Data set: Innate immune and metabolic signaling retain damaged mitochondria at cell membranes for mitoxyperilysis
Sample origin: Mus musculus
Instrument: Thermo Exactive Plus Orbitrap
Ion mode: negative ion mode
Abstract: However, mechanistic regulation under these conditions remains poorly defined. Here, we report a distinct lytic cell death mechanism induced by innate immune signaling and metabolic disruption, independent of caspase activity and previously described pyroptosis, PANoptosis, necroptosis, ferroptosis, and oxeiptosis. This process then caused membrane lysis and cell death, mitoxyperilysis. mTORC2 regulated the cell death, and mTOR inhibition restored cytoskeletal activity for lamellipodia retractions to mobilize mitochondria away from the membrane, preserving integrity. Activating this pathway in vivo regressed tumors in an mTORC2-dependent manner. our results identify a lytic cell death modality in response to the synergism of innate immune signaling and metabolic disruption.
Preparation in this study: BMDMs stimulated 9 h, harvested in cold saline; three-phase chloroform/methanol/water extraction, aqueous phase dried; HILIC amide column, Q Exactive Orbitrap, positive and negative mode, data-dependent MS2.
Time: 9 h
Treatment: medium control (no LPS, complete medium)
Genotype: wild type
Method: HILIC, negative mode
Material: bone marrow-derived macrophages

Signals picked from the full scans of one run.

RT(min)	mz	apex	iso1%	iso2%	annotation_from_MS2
17.79	316.1166	4.6e6	-	-
17.79	242.0799	2.5e6	-	-
17.79	398.1198	1.7e6	-	-
17.82	227.0650	7.4e7	7	1
17.82	145.0619	7.0e7	5	-
17.82	391.0712	1.5e7	10	-
17.82	309.0680	1.4e7	7	-
17.82	473.0740	1.0e7	13	3
17.82	555.0779	9.8e6	14	4
17.82	127.0514	8.1e6	4	-
17.82	637.0818	6.5e6	20	3
17.82	719.0858	5.9e6	19	-
17.82	399.1442	5.7e6	12	4
17.82	801.0897	3.0e6	22	-
17.82	313.1128	2.7e6	-	-
17.82	413.0533	1.4e6	-	-
17.86	347.0399	5.5e6	9	-
17.86	558.0649	2.7e6	13	-
17.86	580.0474	1.9e6	14	-
17.86	369.0219	1.6e6	-	-
17.90	132.0303	6.0e7	4	-
17.90	282.9577	2.1e7	3	2
17.90	236.0153	2.1e7	5	-
17.90	364.9609	1.4e7	6	-
17.90	446.9638	1.0e7	9	3
17.90	318.0183	9.4e6	8	-
17.90	400.0215	5.8e6	10	-
17.90	564.0280	4.8e6	15	-
17.90	482.0242	4.7e6	13	-
17.90	646.0320	4.7e6	19	-
17.90	214.0334	4.6e6	-	-
17.90	154.0122	3.7e6	-	-
17.90	728.0359	3.2e6	20	-
17.90	88.0403	2.2e6	-	-
17.90	810.0398	1.5e6	24	-
17.94	96.9696	2.3e7	-	-
17.94	178.9728	1.3e7	2	1
17.94	528.9663	6.4e6	10	4
17.94	78.9588	5.8e6	-	-
17.94	260.9756	4.4e6	4	-
17.94	610.9718	3.7e6	14	-
17.94	200.9547	2.7e6	-	-
17.94	714.9577	2.5e6	17	-
17.94	632.9537	2.3e6	14	-
17.97	186.0385	2.8e7	4	-
17.97	104.0354	1.5e7	2	-
17.97	229.0118	3.4e6	-	-
17.97	231.0597	2.1e6	-	-
17.97	796.9614	1.8e6	18	-
18.01	302.5335	1.5e7	4	-
18.01	432.0478	5.2e6	-	-
18.01	350.0447	4.9e6	11	-
18.01	313.5243	4.0e6	-	-
18.01	514.0503	3.6e6	-	-
18.01	596.0539	3.4e6	16	5
18.01	268.0413	3.0e6	7	-
18.01	628.0579	2.8e6	15	-
18.01	303.0352	2.4e6	24	-
18.01	678.0596	2.1e6	21	5
18.01	710.0618	1.8e6	19	-
18.01	732.0434	1.5e6	-	-
18.05	760.0636	1.8e6	-	-
18.09	214.0487	1.5e7	-	-	C5H13NO6P-
18.09	296.0516	4.3e6	-	-
18.09	460.0574	1.6e6	-	-
18.09	378.0545	1.5e6	-	-
18.17	143.0211	3.8e6	-	-
18.17	213.0493	2.4e6	-	-
18.17	131.0463	2.2e6	-	-
18.20	797.0448	1.3e7	-	-
18.20	879.0487	6.0e6	27	7
18.20	613.1416	1.8e6	-	-
18.32	322.0446	2.0e6	16	-
18.36	96.9601	2.3e7	-	-
18.36	200.9453	2.2e7	2	3
18.36	282.9482	1.8e7	3	-
18.36	364.9516	1.1e7	5	4
18.36	446.9545	8.8e6	9	3
18.36	528.9569	6.3e6	9	-
18.36	565.0484	5.2e6	17	4	Uridine diphosphate glucose, C15H24N2O17P2 [M-H]-
18.36	610.9620	5.1e6	11	-
18.36	587.0301	4.4e6	16	-
18.36	282.0203	3.7e6	20	-
18.36	669.0341	3.4e6	18	-
18.36	692.9657	3.2e6	-	-
18.36	178.9633	2.5e6	-	-
18.36	774.9702	2.2e6	15	-
18.36	118.9421	2.0e6	-	-
18.36	691.0176	1.7e6	20	-
18.36	856.9743	1.6e6	-	-
18.40	662.1032	1.6e6	-	-
18.43	179.0563	3.9e7	5	-
18.43	239.0773	1.3e7	7	-	C8H15O8-
18.43	362.0509	1.1e7	10	1
18.43	161.0457	1.9e6	-	-
18.43	384.0328	1.7e6	-	-
18.47	232.0104	6.0e6	-	-
18.47	78.9588	4.1e6	-	-
18.47	314.0135	2.5e6	-	-
18.47	210.0286	2.4e6	-	-
